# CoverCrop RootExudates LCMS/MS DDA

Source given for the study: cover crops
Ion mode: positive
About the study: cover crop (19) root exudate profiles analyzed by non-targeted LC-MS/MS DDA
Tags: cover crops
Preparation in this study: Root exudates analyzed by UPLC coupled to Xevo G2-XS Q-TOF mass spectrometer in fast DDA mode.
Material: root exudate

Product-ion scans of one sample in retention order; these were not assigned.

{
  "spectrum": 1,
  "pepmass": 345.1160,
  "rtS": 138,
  "mz_values": [118.066,136.076,165.055,120.081,91.054,123.045,147.044,103.055,119.050,182.082,164.072,119.070,137.079,166.060],
  "intensity_values": [100,69,58,48,34,20,14,13,12,10,5,5,4,3]
}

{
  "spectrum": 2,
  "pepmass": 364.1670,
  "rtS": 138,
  "mz_values": [214.144,196.134,232.156,114.055,346.198,251.065,243.047,215.149,132.065,268.094,130.052,196.147,178.126,346.183],
  "intensity_values": [100,23,12,6,5,5,5,4,4,4,4,4,3,3]
}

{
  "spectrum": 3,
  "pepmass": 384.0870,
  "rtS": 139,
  "mz_values": [252.073,162.077,206.071,234.070,136.060,234.059,188.058,253.072,192.052,253.084],
  "intensity_values": [100,13,11,9,9,7,6,6,5,4]
}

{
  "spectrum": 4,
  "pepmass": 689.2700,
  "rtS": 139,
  "mz_values": [182.081,345.144,164.071,165.061,165.053,183.084,118.065,346.141,120.084],
  "intensity_values": [100,18,11,5,3,3,3,3,2]
}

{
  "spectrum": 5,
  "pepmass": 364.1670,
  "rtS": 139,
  "mz_values": [214.144,196.137,232.158,346.184,251.070,268.091,346.201,132.064,243.045,114.058,114.049,364.170,222.084,215.141],
  "intensity_values": [100,26,16,10,9,8,7,7,6,6,3,3,3,3]
}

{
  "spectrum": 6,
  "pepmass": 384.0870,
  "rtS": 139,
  "mz_values": [252.073,162.079,136.063,234.064,253.078,206.070,188.057,192.052],
  "intensity_values": [100,14,10,10,8,6,5,3]
}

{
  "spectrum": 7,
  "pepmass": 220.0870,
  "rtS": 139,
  "mz_values": [124.077,90.056,98.024,142.086,96.081,70.030,103.056,72.046,95.047,85.065,120.086,113.060,95.053,67.055],
  "intensity_values": [100,39,36,20,14,12,12,11,9,8,8,8,8,7]
}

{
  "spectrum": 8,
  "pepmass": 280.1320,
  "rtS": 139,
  "mz_values": [202.053,201.047,235.141,244.132,174.060,202.041,161.074,120.078,134.019,158.069,175.089,162.042,136.930,231.086],
  "intensity_values": [100,56,49,32,26,26,24,23,20,19,18,18,17,17]
}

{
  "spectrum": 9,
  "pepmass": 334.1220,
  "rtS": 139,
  "mz_values": [156.083,118.050,160.070,213.106,160.078,114.058,84.081,130.062,130.070,112.116,72.044,148.061,163.086,168.082],
  "intensity_values": [100,67,51,44,40,22,18,16,15,13,12,12,12,11]
}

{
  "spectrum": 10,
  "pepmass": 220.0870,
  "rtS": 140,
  "mz_values": [124.077,98.024,90.056,142.087,70.029,95.053,85.068,67.054,95.046,96.084,113.062,72.047,120.079,103.053],
  "intensity_values": [100,39,34,25,24,16,12,12,11,11,9,8,7,7]
}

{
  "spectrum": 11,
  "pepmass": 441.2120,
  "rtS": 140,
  "mz_values": [222.128,242.100,242.110,223.129,224.099,424.222,153.052,179.128,243.103,279.187,152.043,151.052,183.075,182.049],
  "intensity_values": [100,36,12,7,7,6,4,4,4,3,3,3,3,3]
}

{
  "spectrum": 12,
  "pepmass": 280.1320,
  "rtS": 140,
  "mz_values": [202.051,134.073,263.143,201.052,235.157,216.138,73.049,100.991,151.041,238.092,177.076,136.076,175.103,136.060],
  "intensity_values": [100,22,18,14,13,9,9,9,9,8,7,7,7,7]
}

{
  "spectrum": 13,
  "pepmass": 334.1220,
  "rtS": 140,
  "mz_values": [118.050,156.079,160.071,156.085,130.067,213.102,130.056,72.043,130.047,144.047,114.059,84.087,109.028,112.114],
  "intensity_values": [100,98,65,31,28,27,14,12,10,9,9,9,9,9]
}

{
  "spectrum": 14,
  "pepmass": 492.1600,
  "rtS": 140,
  "mz_values": [260.103,407.156,286.084,261.107,408.167,86.035,433.139,408.149,215.144],
  "intensity_values": [100,25,18,11,6,3,2,2,2]
}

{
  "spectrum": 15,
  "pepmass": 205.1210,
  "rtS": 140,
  "mz_values": [124.037,98.098,124.043,78.036,144.076,106.027,145.082,132.079,190.094,119.073,132.047,160.079,118.067,131.066],
  "intensity_values": [100,64,57,17,16,16,15,15,15,14,14,14,13,13]
}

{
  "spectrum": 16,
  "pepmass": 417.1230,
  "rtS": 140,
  "mz_values": [255.098,165.066,149.070,166.072,256.102,119.058,167.081,119.065,372.110,148.061,309.057,183.073],
  "intensity_values": [100,27,15,8,7,4,3,3,3,2,2,2]
}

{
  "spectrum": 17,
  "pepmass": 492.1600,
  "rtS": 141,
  "mz_values": [260.103,286.085,407.155,261.108,433.140,304.095,408.156,278.110,278.118,86.034,433.123,187.147,161.081,216.169],
  "intensity_values": [100,35,26,19,5,4,4,4,3,2,2,2,2,2]
}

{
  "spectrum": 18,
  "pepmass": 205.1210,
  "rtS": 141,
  "mz_values": [124.040,98.097,146.057,145.090,124.051,136.074,159.085,118.064,108.091,131.073,136.084,77.042,91.060,106.067],
  "intensity_values": [100,27,17,14,13,11,10,10,10,9,9,9,8,8]
}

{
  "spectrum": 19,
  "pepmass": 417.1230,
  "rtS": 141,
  "mz_values": [255.098,165.066,255.108,149.072,166.078,119.063,256.110,238.135,147.055,164.011,119.054,224.115,247.112,177.099],
  "intensity_values": [100,41,36,19,10,8,8,4,3,3,3,3,3,3]
}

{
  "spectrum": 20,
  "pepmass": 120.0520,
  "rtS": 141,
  "mz_values": [77.039,103.053,91.052,102.050,118.071,91.060,104.057,78.042,94.058,104.045,93.068,118.064,65.040,105.058],
  "intensity_values": [100,89,19,16,9,7,7,6,4,4,4,3,3,3]
}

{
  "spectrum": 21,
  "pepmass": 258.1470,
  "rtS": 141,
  "mz_values": [114.093,136.080,111.043,96.082,115.093,97.066,240.168,91.061,161.079,169.075,133.083,111.069,100.076,84.080],
  "intensity_values": [100,22,21,20,20,13,12,12,11,11,11,11,10,10]
}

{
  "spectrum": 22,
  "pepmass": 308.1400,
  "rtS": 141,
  "mz_values": [101.024,159.064,141.052,159.071,134.096,233.070,186.063,70.072,250.109,81.071,249.162,84.045,181.085,158.037],
  "intensity_values": [100,50,24,15,9,7,7,7,7,6,6,6,6,6]
}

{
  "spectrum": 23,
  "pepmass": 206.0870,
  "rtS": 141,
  "mz_values": [124.039,147.081,160.077,146.092,134.104,178.109,118.067,56.054,206.091,108.045,150.100,84.098,145.083,80.052],
  "intensity_values": [100,15,14,14,13,12,9,9,8,8,8,7,7,7]
}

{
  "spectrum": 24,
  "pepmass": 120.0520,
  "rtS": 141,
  "mz_values": [77.039,103.053,91.055,93.071,77.046,102.047,92.056,94.067,65.036,106.052,93.039,105.062,80.048,104.057],
  "intensity_values": [100,70,48,15,13,11,5,4,4,4,3,3,3,3]
}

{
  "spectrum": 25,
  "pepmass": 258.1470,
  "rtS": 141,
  "mz_values": [114.094,114.087,96.081,178.123,121.033,97.045,111.046,79.061,122.062,131.119,223.130,136.076,147.083,176.104],
  "intensity_values": [100,29,22,18,13,11,11,10,10,9,9,9,9,8]
}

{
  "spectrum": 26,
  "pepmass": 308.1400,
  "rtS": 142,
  "mz_values": [159.069,101.024,141.064,186.021,141.055,184.075,160.075,186.064,247.148,175.047,291.110,232.164,222.079,100.116],
  "intensity_values": [100,90,13,11,10,9,8,8,7,7,7,6,6,6]
}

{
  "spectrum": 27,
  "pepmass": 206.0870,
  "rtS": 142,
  "mz_values": [124.040,147.085,135.114,163.092,161.042,106.033,162.076,150.098,105.049,132.082,136.072,121.001,83.085,125.044],
  "intensity_values": [100,13,10,10,9,9,9,9,8,8,8,7,7,7]
}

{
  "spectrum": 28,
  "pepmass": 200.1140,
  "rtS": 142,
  "mz_values": [142.103,98.097,182.137,140.089,114.071,143.109,141.094,100.056,103.055,112.063,114.080,112.054,91.054,124.094],
  "intensity_values": [100,41,40,26,7,5,4,4,4,3,3,2,2,2]
}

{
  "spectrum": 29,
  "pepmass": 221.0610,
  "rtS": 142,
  "mz_values": [103.054,120.081,118.066,91.054,77.039,104.058,117.059,121.085,93.066],
  "intensity_values": [100,69,27,16,5,4,3,3,2]
}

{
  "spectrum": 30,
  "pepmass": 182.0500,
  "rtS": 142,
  "mz_values": [91.055,119.050,95.049,123.047,136.076,107.052,77.042,92.057,95.055,97.970,140.088,109.064,136.086,120.053],
  "intensity_values": [100,35,16,12,11,8,6,5,5,5,3,3,2,2]
}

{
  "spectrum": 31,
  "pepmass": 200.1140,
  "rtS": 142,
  "mz_values": [142.103,98.097,182.136,140.089,114.074,143.108,100.058,112.056,126.071,124.092,183.137,141.093],
  "intensity_values": [100,50,37,21,12,5,4,3,3,2,2,2]
}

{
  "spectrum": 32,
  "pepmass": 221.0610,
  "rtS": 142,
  "mz_values": [103.055,120.081,118.064,91.054,118.070,104.058,132.084,121.083,77.045,117.056,168.094],
  "intensity_values": [100,69,20,12,6,5,4,4,4,3,2]
}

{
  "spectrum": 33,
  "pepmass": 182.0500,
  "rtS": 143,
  "mz_values": [91.054,119.049,95.053,136.076,123.047,97.971,92.059,77.036,112.062,114.072,117.057,123.040,120.058,96.083],
  "intensity_values": [100,39,20,20,15,11,6,6,6,5,5,4,4,4]
}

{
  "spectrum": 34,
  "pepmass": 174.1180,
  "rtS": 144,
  "mz_values": [130.065,98.098,128.048,118.063,112.084,130.038,130.028,159.106,118.069,138.127,156.137,84.046,115.084,136.119],
  "intensity_values": [100,34,24,15,14,14,14,12,11,10,10,9,9,9]
}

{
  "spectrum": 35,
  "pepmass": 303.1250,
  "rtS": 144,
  "mz_values": [125.060,213.113,97.065,111.047,132.095,158.093,79.051,129.053,84.086,114.056,110.029,110.059,197.175,163.083],
  "intensity_values": [100,92,83,78,72,71,69,62,59,53,52,52,52,51]
}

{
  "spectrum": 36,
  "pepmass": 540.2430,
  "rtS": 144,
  "mz_values": [214.145,522.251,232.151,196.131,232.161,496.226,368.246,376.191,522.280,523.266,377.202,156.047,407.178,196.120],
  "intensity_values": [100,96,21,20,13,13,12,11,9,9,8,7,7,6]
}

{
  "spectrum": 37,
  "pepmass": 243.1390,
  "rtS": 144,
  "mz_values": [153.142,96.081,58.064,118.065,91.054,73.031,166.017,79.050,130.063,182.121,198.058,79.055,157.089,103.053],
  "intensity_values": [100,59,47,41,39,26,25,21,21,19,19,19,18,18]
}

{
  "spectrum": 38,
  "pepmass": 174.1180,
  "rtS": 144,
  "mz_values": [130.067,130.032,133.060,102.036,133.051,131.068,81.068,131.079,128.050,146.061,142.081,80.052,119.056,147.052],
  "intensity_values": [100,42,33,25,16,13,12,11,11,10,8,8,8,7]
}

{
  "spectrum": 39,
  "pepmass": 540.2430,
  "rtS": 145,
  "mz_values": [214.145,196.136,232.156,522.256,523.261,522.282,376.191,233.159,178.127,394.209,215.148,237.126,309.089,240.106],
  "intensity_values": [100,38,34,27,10,10,10,9,9,8,6,5,4,4]
}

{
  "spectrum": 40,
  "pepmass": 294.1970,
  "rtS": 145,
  "mz_values": [100.114,83.086,137.058,179.044,145.074,109.061,162.070,162.036,249.084,91.055,137.067,120.082,149.049,168.106],
  "intensity_values": [100,21,21,14,10,9,9,8,8,7,7,6,6,6]
}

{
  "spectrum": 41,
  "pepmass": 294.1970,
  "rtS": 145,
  "mz_values": [100.111,100.116,109.067,83.084,162.097,233.150,101.119,137.055,162.087,212.059,120.084,248.117,83.091,140.083],
  "intensity_values": [100,46,18,18,17,14,13,12,11,10,9,9,9,9]
}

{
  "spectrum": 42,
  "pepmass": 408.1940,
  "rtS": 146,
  "mz_values": [244.156,113.072,226.143,262.166,245.159,85.030,113.032,135.082,316.125,390.211,120.085,350.203,246.142,129.056],
  "intensity_values": [100,22,15,11,10,7,6,6,5,5,4,4,3,3]
}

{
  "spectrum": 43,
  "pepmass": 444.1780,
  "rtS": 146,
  "mz_values": [309.074,72.083,164.078,263.145,308.077,168.055,326.134,118.066,309.086,444.171,344.101,177.104,174.054,244.161],
  "intensity_values": [100,58,45,33,32,31,30,25,22,22,21,21,20,20]
}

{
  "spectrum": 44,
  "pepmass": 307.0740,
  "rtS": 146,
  "mz_values": [186.057,174.056,101.024,232.061,172.041,159.067,130.027,187.057,232.071,141.058,204.031,148.041,147.042,175.063],
  "intensity_values": [100,69,53,44,30,26,12,12,10,8,8,8,7,6]
}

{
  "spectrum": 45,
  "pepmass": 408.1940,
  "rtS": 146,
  "mz_values": [244.155,244.165,226.145,113.071,245.155,262.161,135.080,227.152,275.129,166.071,390.218,247.176,226.862,390.195],
  "intensity_values": [100,25,21,20,12,9,9,6,5,5,4,4,4,4]
}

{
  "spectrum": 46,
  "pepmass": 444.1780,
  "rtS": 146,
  "mz_values": [309.079,263.142,309.068,267.057,174.055,294.150,251.059,266.134,149.073,184.073,177.107,297.157,282.154,118.065],
  "intensity_values": [100,47,31,29,28,22,20,18,18,17,17,17,17,16]
}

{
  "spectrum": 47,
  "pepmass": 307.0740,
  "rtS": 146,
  "mz_values": [186.053,174.053,101.022,172.040,159.067,232.060,101.029,186.065,147.042,148.039,204.033,200.031,204.063,148.031],
  "intensity_values": [100,83,59,51,43,36,34,25,21,18,17,10,9,7]
}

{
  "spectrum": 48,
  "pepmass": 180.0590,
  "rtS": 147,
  "mz_values": [136.059,137.048,146.099,162.126,121.090,147.101,136.044,152.095,121.025,120.090,120.081,79.056,138.053,165.067],
  "intensity_values": [100,82,82,60,47,42,28,24,23,23,22,20,19,17]
}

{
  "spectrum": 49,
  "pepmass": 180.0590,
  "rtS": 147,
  "mz_values": [136.058,136.065,162.127,146.096,121.088,137.048,152.097,147.108,165.062,121.030,164.055,136.041,107.077,120.083],
  "intensity_values": [100,96,89,80,75,60,59,53,48,40,35,33,29,28]
}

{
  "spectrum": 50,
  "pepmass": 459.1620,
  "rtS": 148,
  "mz_values": [203.081,177.101,120.088,120.079,177.109,132.081,278.112,204.078,85.042,221.090,142.069,200.100,265.085,130.070],
  "intensity_values": [100,53,41,37,36,18,13,12,10,10,10,7,7,7]
}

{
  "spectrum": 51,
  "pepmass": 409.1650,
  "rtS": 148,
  "mz_values": [113.077,113.069,113.035,135.086,135.078,95.025,113.041,107.049,391.115,275.127,95.061,166.075,95.055,307.179],
  "intensity_values": [100,100,85,82,57,37,27,17,16,15,15,14,13,12]
}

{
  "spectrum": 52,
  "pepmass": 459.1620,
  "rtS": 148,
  "mz_values": [203.084,120.083,177.107,132.080,147.085,200.106,221.095,103.062,186.065,186.054,120.092,204.088,340.090,164.073],
  "intensity_values": [100,57,31,11,11,11,10,9,8,8,8,7,7,7]
}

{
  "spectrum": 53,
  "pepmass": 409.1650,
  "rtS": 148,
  "mz_values": [113.036,135.079,113.071,95.026,135.087,160.075,351.172,120.083,409.168,177.102,182.049,159.081,136.090,199.050],
  "intensity_values": [100,71,71,62,49,21,19,12,12,11,11,11,10,10]
}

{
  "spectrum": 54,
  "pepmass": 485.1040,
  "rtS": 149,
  "mz_values": [317.084,191.028,243.113,228.100,318.082,353.088,382.074,406.473,365.085,171.083,214.094,112.039,298.135,429.189],
  "intensity_values": [100,8,8,8,7,6,6,5,4,4,4,4,4,4]
}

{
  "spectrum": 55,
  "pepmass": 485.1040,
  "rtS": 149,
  "mz_values": [317.090,280.164,191.030,318.099,318.087,178.054,229.155,353.092,247.122,322.358,467.111,307.033,241.097,258.167],
  "intensity_values": [100,12,10,8,8,7,7,6,6,6,5,5,5,5]
}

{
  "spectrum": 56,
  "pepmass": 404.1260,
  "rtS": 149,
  "mz_values": [287.108,242.107,273.157,130.064,333.125,288.110,213.083,224.088,387.046,387.221,179.067,270.071,177.098,116.077],
  "intensity_values": [100,59,22,18,16,16,15,13,13,12,12,12,11,11]
}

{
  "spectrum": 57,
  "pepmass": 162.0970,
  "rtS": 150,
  "mz_values": [146.095,146.102,147.105,121.087,121.096,120.082,80.049,134.099,117.061,132.080,116.052,147.099,89.041,147.069],
  "intensity_values": [100,79,44,37,27,26,22,21,19,17,16,14,13,13]
}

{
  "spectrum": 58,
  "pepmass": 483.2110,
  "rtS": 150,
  "mz_values": [243.113,438.212,285.136,302.158,303.167,212.112,466.214,302.172,165.056,303.184,182.089,100.086,270.115,125.075],
  "intensity_values": [100,97,42,28,28,18,17,14,14,14,14,14,14,12]
}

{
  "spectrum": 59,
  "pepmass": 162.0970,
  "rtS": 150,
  "mz_values": [146.097,121.088,144.044,147.104,116.047,131.073,120.074,107.074,80.051,148.068,106.065,77.038,80.058,132.080],
  "intensity_values": [100,34,20,20,16,14,12,12,12,11,11,10,9,8]
}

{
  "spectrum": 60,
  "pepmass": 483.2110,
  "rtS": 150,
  "mz_values": [243.113,438.211,302.164,303.168,285.138,439.214,438.232,212.121,242.129,182.083,100.085,244.118,270.113,165.052],
  "intensity_values": [100,79,30,30,25,19,17,17,13,13,12,12,9,9]
}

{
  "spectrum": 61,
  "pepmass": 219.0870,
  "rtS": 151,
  "mz_values": [178.049,121.089,91.059,136.063,174.126,128.050,160.109,138.060,138.051,115.055,95.046,146.102,178.060,106.062],
  "intensity_values": [100,46,43,36,25,24,21,20,20,20,19,19,18,16]
}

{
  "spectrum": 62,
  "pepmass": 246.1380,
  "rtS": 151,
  "mz_values": [228.162,115.100,114.092,115.092,146.083,99.051,99.045,170.115,133.108,211.162,72.044,158.087,88.037,201.059],
  "intensity_values": [100,27,26,21,18,14,14,13,11,10,8,8,8,8]
}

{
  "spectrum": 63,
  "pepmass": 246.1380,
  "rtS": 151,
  "mz_values": [228.159,115.095,114.091,99.042,99.048,128.074,72.046,146.088,160.033,83.086,146.078,158.064,84.093,97.090],
  "intensity_values": [100,47,36,18,17,13,13,10,8,8,7,7,6,6]
}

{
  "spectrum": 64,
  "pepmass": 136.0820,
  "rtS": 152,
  "mz_values": [121.088,120.081,77.041,106.064,122.097,79.055,91.054,122.091],
  "intensity_values": [100,27,6,6,5,5,4,2]
}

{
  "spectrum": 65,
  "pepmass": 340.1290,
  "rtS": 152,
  "mz_values": [116.081,144.069,207.082,130.053,82.072,116.092,207.072,124.047,146.088,174.150,237.135,144.079,176.106,143.069],
  "intensity_values": [100,54,26,22,22,15,15,15,14,14,14,13,13,12]
}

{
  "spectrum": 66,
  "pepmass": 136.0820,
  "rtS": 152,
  "mz_values": [121.088,120.083,122.091,106.066,77.039,79.053,119.031,119.039,106.075,93.072],
  "intensity_values": [100,22,10,7,4,4,3,3,3,2]
}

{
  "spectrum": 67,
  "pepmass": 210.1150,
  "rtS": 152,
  "mz_values": [82.066,150.101,151.039,128.075,150.094,192.104,164.102,94.073,174.061,83.085,175.051,129.072,84.080,136.074],
  "intensity_values": [100,40,39,37,31,30,29,24,18,17,17,17,16,15]
}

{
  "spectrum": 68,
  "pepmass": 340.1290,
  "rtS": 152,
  "mz_values": [116.084,207.078,166.085,193.038,184.111,157.148,296.072,273.119,258.149,323.081,74.065,297.094,186.055,84.058],
  "intensity_values": [100,25,18,14,14,13,12,11,11,11,11,10,10,9]
}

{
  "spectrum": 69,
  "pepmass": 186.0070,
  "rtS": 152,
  "mz_values": [128.050,115.054,154.068,142.068,132.077,146.010,172.112,171.069,100.955,79.057,94.067,169.099,172.047,101.038],
  "intensity_values": [100,68,24,23,22,19,13,12,11,11,10,9,9,9]
}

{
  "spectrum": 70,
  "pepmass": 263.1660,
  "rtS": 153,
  "mz_values": [174.150,98.098,130.086,156.139,114.090,72.045,116.105,138.130,81.071,175.151,116.112,59.048,159.113,72.084],
  "intensity_values": [100,89,58,57,26,20,13,11,8,8,7,7,6,6]
}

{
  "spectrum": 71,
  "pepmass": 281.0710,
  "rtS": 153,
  "mz_values": [136.065,162.040,120.082,136.055,146.066,149.025,162.048,223.078,119.041,203.060,134.065,94.064,91.056,77.037],
  "intensity_values": [100,53,40,27,18,17,14,13,12,12,12,8,8,8]
}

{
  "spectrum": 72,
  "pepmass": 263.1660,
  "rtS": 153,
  "mz_values": [174.150,156.138,130.086,98.096,156.146,72.046,116.109,138.130,114.090,96.081,200.115,116.104,182.044,106.033],
  "intensity_values": [100,81,71,70,31,16,14,13,12,11,9,8,7,7]
}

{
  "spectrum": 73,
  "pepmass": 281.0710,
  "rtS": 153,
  "mz_values": [136.060,120.080,136.070,70.030,119.037,162.038,137.068,221.152,166.092,194.165,162.046,221.168,128.036,174.133],
  "intensity_values": [100,53,39,29,27,25,24,21,20,20,19,19,18,18]
}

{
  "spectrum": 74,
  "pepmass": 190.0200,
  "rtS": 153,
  "mz_values": [144.044,144.051,116.050,91.062,172.115,145.043,131.081,89.040,145.054,129.072,131.073,172.038,128.051,118.064],
  "intensity_values": [100,43,34,9,9,7,7,6,6,6,6,5,5,4]
}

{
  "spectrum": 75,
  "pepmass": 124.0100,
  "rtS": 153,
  "mz_values": [78.035,80.049,80.055,107.074,96.044,106.061,81.060,79.060,122.032,79.044,81.055,79.995,96.067,77.038],
  "intensity_values": [100,55,37,11,10,7,7,6,4,3,3,3,3,3]
}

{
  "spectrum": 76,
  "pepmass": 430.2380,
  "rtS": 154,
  "mz_values": [147.077,185.170,213.162,218.118,86.096,130.050,186.167,147.092,413.197,298.014,148.075,390.163,201.093,72.086],
  "intensity_values": [100,86,49,28,22,20,16,14,13,13,11,11,10,10]
}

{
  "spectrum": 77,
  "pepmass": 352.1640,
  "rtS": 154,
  "mz_values": [280.165,292.166,179.090,100.116,293.159,130.049,291.080,281.147,281.166,196.835,231.007,120.084,281.177,252.133],
  "intensity_values": [100,35,4,4,3,3,3,3,3,2,2,2,2,2]
}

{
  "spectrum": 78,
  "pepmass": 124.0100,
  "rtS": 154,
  "mz_values": [78.035,80.050,80.055,79.039,80.045,79.045,69.084,122.027,106.064,95.065,96.067,96.045,97.034,92.049],
  "intensity_values": [100,83,33,21,16,14,8,8,7,7,6,4,4,4]
}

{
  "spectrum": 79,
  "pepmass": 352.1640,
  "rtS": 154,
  "mz_values": [280.163,292.172,292.160,293.164,281.172,281.154,129.112,222.002],
  "intensity_values": [100,15,14,6,5,4,2,2]
}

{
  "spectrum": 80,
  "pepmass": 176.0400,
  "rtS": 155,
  "mz_values": [130.065,158.061,130.072,103.055,77.039,131.069,104.050,128.049,159.070,105.035,162.087,115.056,159.063,134.048],
  "intensity_values": [100,57,31,28,14,11,10,5,5,5,4,4,4,3]
}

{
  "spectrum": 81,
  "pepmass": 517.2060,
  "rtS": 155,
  "mz_values": [217.095,120.084,336.160,99.053,191.125,120.066,120.076,191.116,265.119,282.122,243.178,517.212,99.060,239.130],
  "intensity_values": [100,75,68,62,54,53,53,47,37,37,34,32,30,27]
}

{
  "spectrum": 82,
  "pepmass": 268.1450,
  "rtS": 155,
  "mz_values": [166.133,166.140,106.069,84.059,141.023,167.133,159.087,148.112,184.078,190.120,95.060,137.073,114.053,222.174],
  "intensity_values": [100,64,28,27,15,14,13,13,12,12,12,12,10,10]
}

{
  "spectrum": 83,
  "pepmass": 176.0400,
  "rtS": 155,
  "mz_values": [130.066,158.061,103.055,104.050,131.071,128.049,77.040,105.034,117.036,131.048,89.038,159.062,76.052,162.082],
  "intensity_values": [100,53,20,8,8,7,7,6,6,6,5,5,5,4]
}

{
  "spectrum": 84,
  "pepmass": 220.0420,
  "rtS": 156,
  "mz_values": [178.049,138.055,160.112,123.043,95.050,174.126,159.105,203.048,138.064,176.035,123.052,120.044,149.027,105.034],
  "intensity_values": [100,27,15,13,13,12,9,9,8,7,6,6,5,5]
}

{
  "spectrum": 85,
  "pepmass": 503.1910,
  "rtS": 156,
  "mz_values": [255.099,203.081,177.099,120.084,120.076,177.108,120.065,255.111,238.110,256.100,247.105,220.095,165.069,186.055],
  "intensity_values": [100,74,45,41,37,31,25,21,16,11,10,10,10,8]
}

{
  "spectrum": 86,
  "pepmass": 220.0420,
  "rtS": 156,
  "mz_values": [178.050,138.056,178.059,203.047,174.131,160.112,159.102,123.044,121.089,120.043,159.113,179.057,160.120,137.023],
  "intensity_values": [100,55,29,19,16,15,14,14,11,10,8,8,7,7]
}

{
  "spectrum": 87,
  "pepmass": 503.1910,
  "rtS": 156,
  "mz_values": [255.097,203.081,177.104,120.080,165.068,120.088,120.064,238.112,256.102,220.108,322.135,132.079,130.067,192.100],
  "intensity_values": [100,39,31,17,12,10,8,7,7,5,4,4,4,3]
}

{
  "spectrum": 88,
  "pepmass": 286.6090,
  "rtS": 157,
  "mz_values": [146.061,118.065,130.049,136.076,120.082,91.059,91.053,165.057,84.053,174.129,84.046,72.079,147.074,123.049],
  "intensity_values": [100,95,31,30,26,24,18,18,14,13,12,10,9,9]
}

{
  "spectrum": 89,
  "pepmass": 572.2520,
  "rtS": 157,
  "mz_values": [245.130,391.197,219.151,147.078,130.049,265.120,292.128,391.215,392.201,246.133,127.084,130.059,320.126,235.107],
  "intensity_values": [100,69,48,41,30,24,19,16,16,15,13,11,11,10]
}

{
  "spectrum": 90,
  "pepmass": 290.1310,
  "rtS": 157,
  "mz_values": [272.152,172.060,111.043,111.048,128.073,172.068,99.049,254.143,96.044,174.148,190.072,98.098,128.068,209.005],
  "intensity_values": [100,44,40,35,23,21,19,18,15,13,11,9,9,8]
}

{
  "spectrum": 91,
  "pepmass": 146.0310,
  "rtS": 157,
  "mz_values": [91.056,117.057,107.051,77.039,118.064,128.050,104.051,77.045,131.074,128.058,131.053,132.059,117.070,107.044],
  "intensity_values": [100,59,36,31,28,27,26,18,15,13,11,10,10,9]
}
